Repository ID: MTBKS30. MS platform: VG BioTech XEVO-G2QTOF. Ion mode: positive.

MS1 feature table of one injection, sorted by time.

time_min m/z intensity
3.71 389.202 1.7e2
3.72 216.122 6.7e2
3.72 158.961 6.6e2
3.72 183.137 2.4e2
3.72 199.149 1.6e2
3.72 233.156 1.5e2
3.73 185.082 5.0e2
3.73 163.112 2.8e2
3.73 647.224 2.4e2
3.73 167.068 2.0e2
3.73 125.096 1.5e2
3.73 249.149 1.5e2
3.73 151.110 1.4e2
3.73 579.206 1.4e2
3.74 225.147 6.7e2
3.74 173.130 3.8e2
3.74 168.065 2.7e2
3.74 207.067 2.6e2
3.74 139.111 2.3e2
3.74 149.098 1.9e2
3.74 219.146 1.8e2
3.74 506.198 1.8e2
3.75 933.268 5.1e2
3.75 209.120 3.2e2
3.75 191.107 2.7e2
3.75 931.492 2.1e2
3.76 419.149 5.5e2
3.76 227.130 5.0e2
3.76 137.097 3.4e2
3.76 523.202 2.7e2
3.76 550.248 2.3e2
3.78 85.028 7.9e2
3.78 325.114 7.3e2
3.78 211.133 7.1e2
3.78 217.071 5.8e2
3.78 417.155 5.0e2
3.78 137.093 4.3e2
3.78 199.060 4.2e2
3.78 109.028 3.0e2
3.78 458.167 2.9e2
3.78 406.175 2.1e2
3.78 235.175 2.0e2
3.78 640.297 1.8e2
3.80 642.292 6.4e2
3.80 523.194 6.0e2
3.80 576.272 5.2e2
3.80 827.347 4.7e2
3.80 1002.468 1.9e2
3.80 187.130 1.7e2
3.84 201.163 7.7e2
3.84 167.106 3.8e2
3.84 473.203 2.3e2
3.84 121.063 1.6e2
3.86 135.116 6.5e2
3.86 153.127 4.3e2
3.86 1020.473 2.8e2
3.86 199.133 2.3e2
3.86 130.006 1.4e2
3.87 233.116 3.7e2
3.87 169.976 2.2e2
3.87 638.245 2.2e2
3.89 123.080 2.2e2
3.93 594.290 4.7e2
3.93 594.269 4.0e2
3.93 622.278 3.4e2
3.93 111.019 2.2e2
3.93 413.213 1.7e2
3.97 590.280 7.3e2
3.97 185.079 6.3e2
3.97 504.195 4.3e2
3.97 622.254 3.0e2
3.97 167.069 3.0e2
3.97 223.135 2.2e2
3.97 417.148 2.0e2
3.99 182.080 6.5e2
3.99 139.073 6.4e2
3.99 443.317 6.0e2
3.99 371.211 4.0e2
3.99 193.159 3.8e2
3.99 585.343 2.8e2
3.99 501.241 2.6e2
3.99 577.265 1.7e2
3.99 520.263 1.6e2
4.00 579.204 7.9e2
4.00 344.146 5.3e2
4.00 533.258 4.4e2
4.00 606.284 4.0e2
4.00 387.202 3.3e2
4.00 487.268 3.3e2
4.00 178.058 3.2e2
4.00 237.182 2.2e2
4.00 119.085 2.0e2
4.00 571.252 1.7e2
4.00 171.992 1.7e2
4.01 249.108 7.0e2
4.01 321.145 5.6e2
4.01 569.233 4.6e2
4.01 594.278 4.2e2
4.01 476.213 3.5e2
4.01 466.098 3.4e2
4.01 471.265 2.6e2
4.01 485.250 2.3e2
4.01 631.306 2.2e2
4.01 209.117 1.8e2
4.02 476.228 7.3e2
4.02 569.249 4.7e2
4.02 453.256 3.4e2
4.02 233.150 3.2e2
4.02 207.062 2.4e2
4.02 535.230 2.3e2
4.02 183.066 2.3e2
4.02 344.158 2.3e2
4.02 439.197 1.6e2
4.03 283.166 3.1e2
4.03 592.273 2.1e2
4.03 489.275 1.7e2
4.03 325.134 1.6e2
4.03 435.258 1.5e2
4.03 701.138 1.5e2
4.03 143.105 1.4e2
4.04 626.292 5.8e2
4.04 387.198 4.2e2
4.04 469.252 3.6e2
4.04 688.255 3.1e2
4.04 181.120 2.6e2
4.04 499.204 2.2e2
4.04 425.153 2.1e2
4.04 501.159 2.0e2
4.04 491.187 1.6e2
4.04 137.057 1.6e2
4.04 610.316 1.6e2
4.05 219.173 7.4e2
4.05 110.019 3.6e2
4.05 583.206 3.2e2
4.05 549.233 2.8e2
4.05 130.965 3.2e2
4.05 483.237 2.1e2
4.05 159.117 2.1e2
4.05 165.127 2.0e2
4.07 195.137 3.6e2
4.07 417.147 2.5e2
4.07 128.951 2.5e2
4.07 107.086 2.1e2
4.07 210.159 1.9e2
4.07 109.026 1.5e2
4.07 241.143 1.3e2
4.11 423.282 6.5e2
4.11 182.190 6.4e2
4.11 427.171 5.1e2
4.11 235.133 3.6e2
4.11 301.181 3.4e2
4.11 157.999 2.4e2
4.11 522.200 2.2e2
4.11 417.156 2.2e2
4.11 492.202 2.1e2
4.11 199.146 1.5e2
4.11 182.984 1.3e2
4.13 753.313 5.0e2
4.13 590.264 4.2e2
4.13 158.003 3.2e2
4.14 715.272 2.5e2
4.14 265.157 2.3e2
4.14 499.232 1.7e2
4.14 335.223 1.7e2
4.14 485.234 1.7e2
4.16 158.961 5.4e2
4.19 684.268 3.0e2
4.19 729.296 2.2e2
4.23 541.215 4.0e2
4.23 237.182 3.5e2
4.23 295.105 2.6e2
4.23 470.259 1.7e2
4.23 317.171 1.3e2
4.25 519.256 5.0e2
4.25 145.049 3.7e2
4.25 147.119 2.2e2
4.25 565.224 1.7e2
4.27 309.219 5.8e2
4.27 119.084 3.1e2
4.27 135.116 2.9e2
4.27 501.237 2.5e2
4.27 502.261 2.4e2
4.27 639.387 2.4e2
4.27 197.114 2.1e2
4.27 473.205 1.8e2
4.27 533.263 1.7e2
4.27 224.167 1.7e2
4.30 406.287 5.2e2
4.30 223.131 2.5e2
4.30 145.103 2.1e2
4.30 549.222 1.9e2
4.30 189.128 1.7e2
4.32 453.263 7.8e2
4.32 467.245 6.1e2
4.32 254.153 5.6e2
4.32 207.066 4.0e2
4.32 325.115 3.1e2
4.32 183.064 2.6e2
4.32 611.174 2.0e2
4.32 419.167 1.6e2
4.36 345.237 6.8e2
4.36 309.222 6.5e2
4.36 416.263 6.4e2
4.36 201.162 6.1e2
4.36 487.272 5.6e2
4.36 151.075 2.6e2
4.36 161.131 2.6e2
4.36 591.270 2.1e2
4.36 110.020 1.9e2
4.36 139.113 1.6e2
4.38 267.172 6.6e2
4.38 225.149 5.8e2
4.38 205.069 5.6e2
4.38 640.281 5.4e2
4.38 469.252 4.9e2
4.38 149.132 4.4e2
4.38 187.058 3.7e2
4.38 586.234 1.9e2
4.40 287.236 5.4e2
4.40 207.138 4.9e2
4.40 483.236 4.6e2
4.40 167.143 3.3e2
4.40 215.144 2.6e2
4.40 528.218 2.3e2
4.40 187.062 2.1e2
4.40 130.008 1.5e2
4.42 173.130 4.7e2
4.42 642.292 4.5e2
4.42 285.184 3.4e2
4.42 127.036 3.3e2
4.42 536.252 2.7e2
4.42 301.214 2.6e2
4.42 217.158 2.5e2
4.42 219.063 1.9e2
4.44 205.074 3.2e2
4.44 377.163 2.0e2
4.44 438.299 2.0e2
4.44 442.294 1.7e2
4.46 409.163 6.5e2
4.46 235.169 4.5e2
4.46 201.165 4.3e2
4.46 158.000 3.4e2
4.46 237.186 3.4e2
4.46 638.267 2.7e2
4.46 637.352 2.6e2
4.46 151.111 2.5e2
4.46 467.227 2.0e2
4.46 409.311 1.3e2
4.50 593.307 7.3e2
4.50 567.219 3.5e2
4.50 369.121 2.2e2
4.50 487.249 2.0e2
4.50 595.285 1.9e2
4.51 457.294 3.7e2
4.51 178.060 3.0e2
4.51 609.312 2.7e2
4.51 439.291 2.6e2
4.51 623.267 2.0e2
4.53 739.340 7.1e2
4.53 551.232 4.8e2
4.53 593.273 3.1e2
4.53 233.115 2.7e2
4.53 565.198 2.3e2
4.53 203.178 2.1e2
4.53 311.239 1.4e2
4.56 755.331 5.4e2
4.58 755.359 3.1e2
4.63 125.061 4.1e2
4.63 627.312 3.6e2
4.63 1211.541 3.4e2
4.66 1064.508 7.3e2
4.66 119.084 4.1e2
4.68 305.247 7.9e2
4.68 251.179 7.4e2
4.68 552.234 4.5e2
4.68 269.183 4.3e2
4.68 287.238 3.9e2
4.68 435.247 3.2e2
4.68 158.003 2.4e2
4.71 641.293 7.9e2
4.71 207.137 3.8e2
4.71 503.256 3.5e2
4.71 253.192 3.4e2
4.71 165.126 2.4e2
4.71 321.241 2.0e2
4.71 145.102 1.7e2
4.76 213.184 6.6e2
4.76 471.269 6.4e2
4.76 622.276 6.3e2
4.76 601.234 4.4e2
4.76 224.168 2.1e2
4.78 487.271 5.9e2
4.78 207.064 4.4e2
4.78 177.162 3.2e2
4.78 810.427 2.9e2
4.78 130.966 1.7e2
4.78 199.152 1.6e2
4.81 197.118 7.9e2
4.81 501.231 6.8e2
4.81 645.359 5.4e2
4.81 151.111 4.7e2
4.81 247.167 3.7e2
4.81 437.268 3.2e2
4.81 123.115 3.0e2
4.81 283.168 3.0e2
4.81 807.400 2.9e2
4.81 574.298 2.4e2
4.83 787.291 5.5e2
4.83 1262.644 2.7e2
4.88 1069.497 5.9e2
4.88 95.086 2.0e2
4.90 235.169 6.8e2
4.90 121.099 3.9e2
4.90 285.223 3.5e2
4.90 432.223 3.1e2
4.90 595.293 2.9e2
4.90 265.160 2.3e2
4.90 1212.555 1.4e2
4.92 467.240 8.0e2
4.92 585.342 5.9e2
4.92 449.232 5.3e2
4.92 301.181 5.1e2
4.92 187.096 4.0e2
4.92 267.175 4.0e2
4.92 547.245 3.0e2
4.92 300.241 2.5e2
4.92 239.201 1.7e2
4.95 1193.538 7.6e2
4.95 387.266 4.4e2
4.95 267.170 3.6e2
4.95 433.238 3.4e2
4.95 241.209 3.2e2
4.95 161.132 2.7e2
4.95 785.418 2.3e2
5.00 771.402 7.0e2
5.00 576.290 7.0e2
5.00 281.225 6.4e2
5.00 809.417 4.8e2
5.00 145.048 4.6e2
5.02 783.374 5.9e2
5.02 109.028 4.6e2
5.02 783.401 3.2e2
5.02 569.232 3.1e2
5.02 487.251 2.6e2
5.05 483.306 7.9e2
5.05 149.133 6.9e2
5.05 652.244 4.5e2
5.05 467.233 4.4e2
5.05 421.270 4.2e2
5.05 159.113 2.9e2
5.05 359.274 2.8e2
5.05 556.269 2.7e2
5.05 541.217 2.4e2
5.05 572.279 2.1e2
5.05 397.217 1.7e2
5.08 249.151 6.4e2
5.08 457.301 5.8e2
5.08 267.209 3.2e2
5.12 707.363 7.9e2
5.12 321.243 3.7e2
5.12 557.261 3.6e2
5.12 145.099 3.4e2
5.14 219.174 7.8e2
5.14 601.224 4.7e2
5.14 689.347 4.0e2
5.14 413.180 3.6e2
5.14 455.285 3.3e2
5.14 691.363 3.2e2
5.14 311.235 3.2e2
5.14 458.300 3.1e2
5.14 111.020 2.4e2
5.14 325.106 2.1e2
5.16 255.210 5.7e2
5.16 440.283 5.5e2
5.16 307.262 4.9e2
5.16 158.958 2.8e2
5.16 329.247 2.1e2
5.18 726.314 3.7e2
5.18 178.056 3.1e2
5.18 643.269 2.8e2
5.18 195.063 2.6e2
5.18 255.196 1.6e2
5.20 451.248 8.0e2
5.20 325.111 4.1e2
5.20 381.138 3.6e2
5.20 531.211 3.4e2
5.20 568.220 3.3e2
5.24 860.309 3.3e2
5.24 830.297 2.5e2
5.27 488.275 1.8e2
5.29 551.237 7.4e2
5.29 547.252 5.0e2
5.29 235.170 4.6e2
5.29 1189.479 4.2e2
5.29 173.132 4.2e2
5.29 221.190 3.9e2
5.29 415.216 3.6e2
5.29 121.101 3.1e2
5.29 304.231 2.8e2
5.29 587.311 2.5e2
